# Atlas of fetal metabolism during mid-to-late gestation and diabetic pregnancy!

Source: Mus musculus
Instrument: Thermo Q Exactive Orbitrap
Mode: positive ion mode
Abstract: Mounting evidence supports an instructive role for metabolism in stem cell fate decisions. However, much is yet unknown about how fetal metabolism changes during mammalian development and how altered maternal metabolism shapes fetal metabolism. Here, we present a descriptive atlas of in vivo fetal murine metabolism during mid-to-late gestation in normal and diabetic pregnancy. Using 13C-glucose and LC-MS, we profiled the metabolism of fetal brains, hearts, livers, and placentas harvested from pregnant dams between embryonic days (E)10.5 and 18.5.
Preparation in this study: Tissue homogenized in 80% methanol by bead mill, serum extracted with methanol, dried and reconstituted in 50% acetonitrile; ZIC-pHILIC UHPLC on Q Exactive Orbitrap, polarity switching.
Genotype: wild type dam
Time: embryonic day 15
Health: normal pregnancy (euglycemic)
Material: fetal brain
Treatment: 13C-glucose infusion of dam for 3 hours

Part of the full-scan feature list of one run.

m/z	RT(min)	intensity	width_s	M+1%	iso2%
101.060	22.57	4.3e3	117	-	-
122.970	22.57	4.1e3	17	-	-
82.014	22.57	4.1e3	61	-	-
118.091	22.57	3.4e3	24	-	-
202.921	22.63	5.0e4	156	-	-
162.929	22.63	3.8e4	160	-	-
186.944	22.63	3.6e4	160	-	-
122.006	22.63	3.3e4	163	13	-
120.972	22.63	3.1e4	163	-	-
203.955	22.63	2.8e4	163	-	-
290.034	22.63	1.7e4	138	-	-
291.068	22.63	1.7e4	149	-	-
226.936	22.63	1.5e4	156	-	-
275.090	22.63	1.4e4	149	-	-
239.963	22.63	9.1e3	149	-	-
200.932	22.63	8.6e3	100	-	-
304.936	22.63	8.2e3	149	-	-
159.007	22.63	8.1e3	142	-	-
116.002	22.63	6.2e3	167	-	-
212.131	22.69	5.6e4	58	-	-
136.950	22.69	2.0e4	156	-	-
212.054	22.69	2.0e4	95	-	-
274.056	22.69	1.7e4	145	-	-
198.097	22.69	1.4e4	208	-	-
163.033	22.69	1.4e4	163	-	-
356.005	22.69	8.6e3	142	-	-
106.972	22.69	6.9e3	163	-	-
261.945	22.69	5.8e3	153	-	-
128.953	22.74	1.0e5	177	-	-
257.153	22.74	5.2e4	177	-	-
212.103	22.74	4.6e4	30	-	-
212.033	22.74	1.5e4	186	-	-
126.052	22.74	1.5e4	156	-	-
202.068	22.74	1.0e4	152	-	-
296.051	22.74	9.6e3	44	-	-
113.060	22.74	6.6e3	226	-	-
214.099	22.80	6.7e4	228	13	-
256.058	22.80	3.8e4	180	-	-
124.097	22.80	2.8e4	856	-	-
375.936	22.80	2.5e4	169	-	-
438.377	22.80	1.8e4	23	-	-
318.938	22.80	1.7e4	33	-	-
452.880	22.80	1.6e4	127	-	-
173.128	22.80	1.5e4	218	-	-
122.081	22.80	1.4e4	239	-	-
408.368	22.80	1.1e4	17	-	-
428.274	22.80	1.0e4	13	-	-
462.145	22.80	8.7e3	471	-	-
140.959	22.80	8.2e3	34	-	-
175.119	22.80	7.8e3	242	-	-
290.268	22.86	1.8e5	23	17	-
432.237	22.86	1.0e5	20	23	-
212.086	22.86	7.2e4	44	-	-
212.177	22.86	5.9e4	57	-	-
329.004	22.86	5.0e4	27	-	-
332.279	22.86	4.4e4	20	-	-
401.247	22.86	4.1e4	27	-	-
304.247	22.86	4.0e4	23	-	-
318.299	22.86	3.6e4	20	-	-
315.252	22.86	3.5e4	20	-	-
288.253	22.86	3.1e4	20	-	-
284.196	22.86	2.9e4	201	-	-
423.248	22.86	2.5e4	27	-	-
306.299	22.86	2.2e4	20	-	-
212.081	22.86	2.2e4	71	-	-
378.899	22.86	2.1e4	176	-	-
394.352	22.86	1.8e4	23	-	-
316.284	22.86	1.8e4	23	-	-
350.326	22.86	1.8e4	17	-	-
353.206	22.86	1.7e4	27	-	-
384.220	22.86	1.6e4	27	-	-
249.185	22.86	1.5e4	17	-	-
161.096	22.86	1.5e4	20	-	-
328.201	22.86	1.4e4	20	-	-
299.257	22.86	1.4e4	17	-	-
236.164	22.86	1.4e4	17	-	-
482.404	22.86	1.3e4	26	-	-
246.196	22.86	1.3e4	17	-	-
293.221	22.86	1.2e4	13	-	-
166.975	22.86	1.2e4	170	-	-
294.206	22.86	1.1e4	17	-	-
452.393	22.86	1.1e4	13	-	-
147.113	22.86	1.1e4	48	-	-
339.263	22.86	1.1e4	13	-	-
453.902	22.86	1.1e4	144	-	-
424.362	22.86	1.0e4	17	-	-
399.250	22.86	1.0e4	13	-	-
251.127	22.86	1.0e4	17	-	-
241.216	22.86	9.3e3	13	-	-
380.336	22.86	8.7e3	13	-	-
194.098	22.86	7.3e3	37	-	-
342.217	22.86	7.3e3	17	-	-
149.023	22.91	1.5e5	23	10	-
447.913	22.91	1.2e5	17	-	-
449.911	22.91	9.8e4	17	-	-
430.887	22.91	8.8e4	17	-	-
278.211	22.91	8.0e4	20	15	-
432.884	22.91	7.1e4	17	-	-
415.210	22.91	6.3e4	20	29	-
445.916	22.91	6.1e4	17	-	-
428.890	22.91	5.4e4	17	-	-
205.086	22.91	5.4e4	23	-	-
330.169	22.91	5.2e4	23	17	-
272.258	22.91	5.0e4	20	-	-
327.007	22.91	4.7e4	27	-	-
451.907	22.91	4.3e4	17	-	-
405.198	22.91	4.1e4	27	-	-
295.237	22.91	3.7e4	20	-	-
258.242	22.91	3.5e4	20	-	-
223.096	22.91	3.4e4	27	-	-
406.221	22.91	3.3e4	27	24	-
244.226	22.91	3.1e4	20	-	-
258.206	22.91	3.0e4	23	-	-
330.216	22.91	2.8e4	23	-	-
300.289	22.91	2.8e4	23	-	-
434.881	22.91	2.6e4	17	-	-
211.169	22.91	2.6e4	26	-	-
256.226	22.91	2.5e4	20	-	-
267.206	22.91	2.5e4	20	-	-
353.265	22.91	2.3e4	20	-	-
680.479	22.91	2.2e4	20	42	-
381.296	22.91	2.1e4	17	-	-
313.190	22.91	2.0e4	20	-	-
212.135	22.91	1.9e4	61	-	-
216.196	22.91	1.9e4	23	-	-
261.159	22.91	1.9e4	26	-	-
227.200	22.91	1.8e4	26	-	-
177.127	22.91	1.7e4	17	-	-
262.237	22.91	1.7e4	17	-	-
310.200	22.91	1.7e4	20	-	-
335.157	22.91	1.7e4	27	-	-
376.341	22.91	1.5e4	20	-	-
286.201	22.91	1.5e4	27	-	-
331.001	22.91	1.5e4	27	-	-
336.325	22.91	1.5e4	20	-	-
285.216	22.91	1.5e4	13	-	-
255.231	22.91	1.4e4	23	-	-
268.190	22.91	1.4e4	23	-	-
230.211	22.91	1.4e4	13	-	-
240.195	22.91	1.4e4	13	-	-
242.211	22.91	1.4e4	17	-	-
257.222	22.91	1.2e4	20	-	-
201.159	22.91	1.2e4	27	-	-
213.184	22.91	1.2e4	23	-	-
545.997	22.91	1.2e4	37	-	-
232.190	22.91	1.2e4	17	-	-
201.185	22.91	1.1e4	20	-	-
146.117	22.91	1.1e4	34	-	-
163.075	22.91	1.1e4	26	-	-
243.137	22.91	1.1e4	27	-	-
283.262	22.91	1.1e4	13	-	-
234.185	22.91	1.1e4	23	-	-
265.190	22.91	1.0e4	17	-	-
316.187	22.91	1.0e4	13	-	-
273.253	22.91	9.7e3	13	-	-
364.341	22.91	9.3e3	17	-	-
292.284	22.91	9.0e3	13	-	-
264.195	22.91	8.8e3	13	-	-
270.279	22.91	8.6e3	13	-	-
541.042	22.91	8.3e3	40	-	-
274.931	22.91	8.1e3	13	-	-
307.201	22.91	7.9e3	13	-	-
238.180	22.97	1.1e5	20	18	-
117.070	22.97	9.6e4	23	11	-
250.180	22.97	9.4e4	23	17	-
158.154	22.97	7.7e4	20	-	-
212.175	22.97	6.4e4	20	-	-
228.232	22.97	6.2e4	20	-	-
200.201	22.97	4.8e4	17	-	-
224.200	22.97	4.2e4	20	-	-
200.164	22.97	3.9e4	26	-	-
186.185	22.97	3.7e4	20	-	-
214.180	22.97	3.6e4	26	-	-
231.116	22.97	2.8e4	30	-	-
370.233	22.97	2.6e4	27	-	-
214.216	22.97	2.4e4	13	-	-
297.159	22.97	2.1e4	23	-	-
242.247	22.97	2.1e4	17	-	-
186.149	22.97	2.1e4	37	-	-
198.185	22.97	1.9e4	20	-	-
212.115	22.97	1.9e4	43	-	-
370.981	22.97	1.8e4	41	-	-
226.179	22.97	1.8e4	23	-	-
219.098	22.97	1.7e4	20	-	-
222.149	22.97	1.7e4	20	-	-
162.112	22.97	1.7e4	30	-	-
241.085	22.97	1.6e4	20	-	-
194.154	22.97	1.5e4	17	-	-
251.175	22.97	1.4e4	13	-	-
286.273	22.97	1.3e4	20	-	-
269.185	22.97	1.3e4	13	-	-
184.133	22.97	1.3e4	30	-	-
212.070	22.97	1.3e4	20	-	-
174.149	22.97	1.3e4	27	-	-
193.158	22.97	1.2e4	23	-	-
223.169	22.97	1.2e4	20	-	-
91.054	22.97	1.2e4	30	-	-
204.159	22.97	1.0e4	44	-	-
331.201	22.97	1.0e4	20	-	-
147.080	22.97	1.0e4	26	-	-
221.017	22.97	9.9e3	95	-	-
178.122	22.97	9.5e3	20	-	-
179.106	22.97	9.2e3	23	-	-
270.242	22.97	8.9e3	13	-	-
338.341	23.02	1.6e5	20	24	-
249.196	23.02	1.5e5	17	16	7
256.263	23.02	1.1e5	17	16	-
210.185	23.02	6.8e4	20	-	-
236.073	23.02	6.5e4	26	-	-
188.957	23.02	6.1e4	20	-	-
190.957	23.02	6.0e4	20	-	-
212.011	23.02	5.3e4	27	-	-
172.169	23.02	4.7e4	20	-	-
220.169	23.02	3.9e4	17	-	-
151.086	23.02	3.6e4	23	-	-
181.133	23.02	3.0e4	20	-	-
225.196	23.02	3.0e4	20	-	-
227.211	23.02	2.6e4	26	-	-
396.915	23.02	2.4e4	41	-	-
400.887	23.02	2.4e4	37	-	-
223.180	23.02	2.2e4	17	-	-
222.185	23.02	1.8e4	17	-	-
165.102	23.02	1.8e4	26	-	-
219.047	23.02	1.8e4	13	-	-
230.117	23.02	1.8e4	23	-	-
313.982	23.02	1.7e4	44	-	-
355.367	23.02	1.7e4	20	-	-
144.138	23.02	1.7e4	23	-	-
156.138	23.02	1.6e4	26	-	-
284.294	23.02	1.6e4	16	-	-
433.356	23.02	1.6e4	16	-	-
226.122	23.02	1.5e4	16	-	-
154.122	23.02	1.5e4	23	-	-
137.132	23.02	1.4e4	269	-	-
247.180	23.02	1.3e4	16	-	-
182.117	23.02	1.3e4	30	-	-
168.138	23.02	1.2e4	42	-	-
170.154	23.02	1.1e4	20	-	-
263.211	23.02	1.0e4	13	-	-
421.172	23.02	8.1e3	20	-	-
268.103	23.02	7.4e3	246	-	-
171.120	23.02	7.2e3	31	-	-
445.163	23.02	6.8e3	54	-	-
220.133	23.07	1.2e5	17	17	-
169.133	23.07	6.9e4	27	-	-
112.087	23.07	5.3e4	70	-	-
180.102	23.07	2.8e4	27	-	-
236.200	23.07	2.6e4	13	-	-
391.959	23.07	2.6e4	124	-	-
250.987	23.07	2.1e4	20	-	-
162.091	23.07	2.1e4	16	-	-
195.185	23.07	1.8e4	14	-	-
95.061	23.07	1.3e4	69	-	-
250.191	23.07	1.1e4	27	-	-
136.076	23.07	1.1e4	41	-	-
186.952	23.07	1.1e4	132	-	-
179.118	23.07	1.0e4	28	-	-
166.122	23.07	9.3e3	24	-	-
138.091	23.07	9.0e3	21	-	-
202.122	23.13	9.1e4	17	17	-
158.096	23.13	2.4e4	20	-	-
132.077	23.13	2.2e4	106	-	-
147.076	23.13	2.0e4	110	-	-
181.170	23.13	1.9e4	17	-	-
195.113	23.13	1.1e4	24	-	-
246.242	23.18	2.2e5	21	15	-
308.090	23.18	2.7e4	67	-	-
226.159	23.18	1.6e4	14	-	-
144.081	23.18	1.4e4	17	-	-
198.091	23.18	1.0e4	14	-	-
116.107	23.18	5.3e3	186	-	-
234.091	23.18	5.2e3	43	-	-
218.211	23.25	7.3e4	21	11	-
122.060	23.25	5.3e4	28	-	-
138.066	23.25	1.7e4	48	-	-
184.169	23.30	2.0e4	35	-	-
198.055	23.30	7.6e3	18	-	-
240.047	23.30	5.7e3	47	-	-
164.970	23.36	8.2e3	121	-	-
147.055	23.36	5.4e3	21	-	-
120.024	23.36	4.7e3	18	-	-
85.051	23.36	4.2e3	79	-	-
258.278	23.36	3.5e3	46	-	-
202.963	23.43	6.3e3	132	-	-
150.076	23.43	4.2e3	158	-	-
642.601	23.43	4.0e3	36	-	-
462.145	23.43	3.8e3	97	-	-
366.209	23.43	3.3e3	18	-	-
217.081	23.49	5.0e3	232	-	-
298.346	23.54	5.3e3	43	-	-
151.032	23.54	5.3e3	29	-	-
166.966	23.54	3.3e3	43	-	-
270.315	23.60	6.7e3	50	-	-
171.106	23.60	5.0e3	97	-	-
212.078	23.66	5.8e3	36	-	-
149.064	23.66	3.0e3	29	-	-
242.283	23.72	2.2e4	54	19	-
513.944	23.72	4.4e3	97	-	-
242.174	23.72	3.5e3	54	-	-
224.091	23.72	3.4e3	58	-	-
199.132	23.72	2.9e3	57	-	-
178.986	23.78	3.9e4	149	-	-
180.981	23.78	1.6e4	132	-	-
200.968	23.78	1.4e4	171	-	-
181.014	23.78	3.8e3	44	-	-
169.002	23.84	9.3e3	139	-	-
171.120	23.84	6.2e3	39	-	-
183.992	23.84	3.9e3	58	-	-
417.956	23.84	3.5e3	29	-	-
187.071	23.84	3.2e3	39	-	-
214.252	23.91	1.9e4	68	-	-
210.028	23.91	1.1e4	132	-	-
214.983	23.91	9.5e3	150	-	-
207.017	23.91	9.2e3	136	-	-
181.997	23.91	8.8e3	128	-	-
194.154	23.91	6.7e3	61	-	-
198.008	23.91	5.6e3	101	-	-
193.002	23.97	7.3e4	139	7	39
196.012	23.97	1.3e4	132	-	-
495.933	24.02	4.7e3	133	-	-
333.188	24.08	3.3e3	43	-	-
209.012	24.14	3.8e3	65	-	-
208.162	24.14	3.0e3	32	-	-
171.173	24.20	6.5e3	22	-	-
196.995	24.20	4.1e3	76	-	-
244.263	24.20	4.1e3	40	-	-
295.972	24.27	7.1e3	211	-	-
171.120	24.27	5.3e3	25	-	-
223.168	24.33	4.5e3	175	-	-
361.211	24.33	3.8e3	122	-	-
287.221	24.39	3.7e3	86	-	-
247.226	24.39	3.6e3	46	-	-
346.031	24.39	3.1e3	43	-	-
212.010	24.45	2.1e4	14	-	-
364.341	24.45	3.3e3	36	-	-
239.236	24.51	4.7e3	50	-	-
234.090	24.51	3.8e3	104	-	-
344.226	24.51	3.8e3	54	-	-
344.033	24.51	3.6e3	22	-	-
226.122	24.57	3.5e3	43	-	-
241.179	24.57	3.4e3	33	-	-
208.108	24.57	3.3e3	47	-	-
171.120	24.62	6.2e3	50	-	-
225.184	24.62	4.3e3	97	-	-
452.393	24.62	4.2e3	140	-	-
164.136	24.62	4.0e3	90	-	-
209.153	24.62	3.8e3	101	-	-
152.070	24.62	3.3e3	25	-	-
211.096	24.62	3.3e3	43	-	-
335.157	24.62	3.3e3	65	-	-
306.299	24.62	3.3e3	54	-	-
500.889	24.62	3.0e3	57	-	-
254.149	24.75	4.1e3	72	-	-
269.210	24.75	3.6e3	22	-	-
141.066	24.75	3.2e3	21	-	-
268.103	24.80	3.8e3	71	-	-
201.148	24.80	3.5e3	36	-	-
242.175	24.87	3.5e3	32	-	-
241.144	24.92	4.2e3	136	-	-
299.305	24.92	3.7e3	43	-	-
144.081	24.92	3.4e3	21	-	-
257.221	24.92	3.2e3	54	-	-
212.174	25.04	2.4e4	25	-	-
258.278	25.04	5.4e3	61	-	-
422.183	25.04	4.1e3	53	-	-
89.071	25.04	3.7e3	46	-	-
347.195	25.04	3.5e3	32	-	-
230.130	25.10	4.3e3	32	-	-
208.108	25.10	3.7e3	53	-	-
179.106	25.16	4.5e3	154	-	-
91.055	25.16	4.3e3	32	-	-
242.138	25.22	3.3e3	28	-	-
212.074	25.28	7.2e3	35	-	-
174.148	25.28	3.8e3	78	-	-
285.180	25.28	3.5e3	46	-	-
194.153	25.34	8.0e3	60	-	-
171.105	25.34	6.1e3	68	-	-
180.113	25.34	3.7e3	42	-	-
198.149	25.34	3.6e3	93	-	-
230.247	25.39	5.8e4	43	15	-
171.171	25.39	1.2e4	82	-	-
385.146	25.45	4.2e3	68	-	-
364.341	25.45	3.7e3	68	-	-
152.070	25.45	3.4e3	39	-	-
212.115	25.51	8.4e3	89	-	-
231.158	25.57	4.2e3	111	-	-
218.110	25.57	4.0e3	143	-	-
341.217	25.63	4.8e3	89	-	-
209.153	25.63	4.3e3	110	-	-
462.145	25.63	4.1e3	61	-	-
215.138	25.63	3.7e3	147	-	-
242.174	25.63	3.6e3	22	-	-
89.071	25.63	3.4e3	25	-	-
143.070	25.63	3.2e3	35	-	-
304.299	25.69	1.3e4	57	-	-
366.209	25.69	4.3e3	121	-	-
253.147	25.69	4.1e3	129	-	-
268.153	25.69	4.1e3	193	-	-
324.143	25.69	4.0e3	204	-	-
113.060	25.69	3.7e3	126	-	-
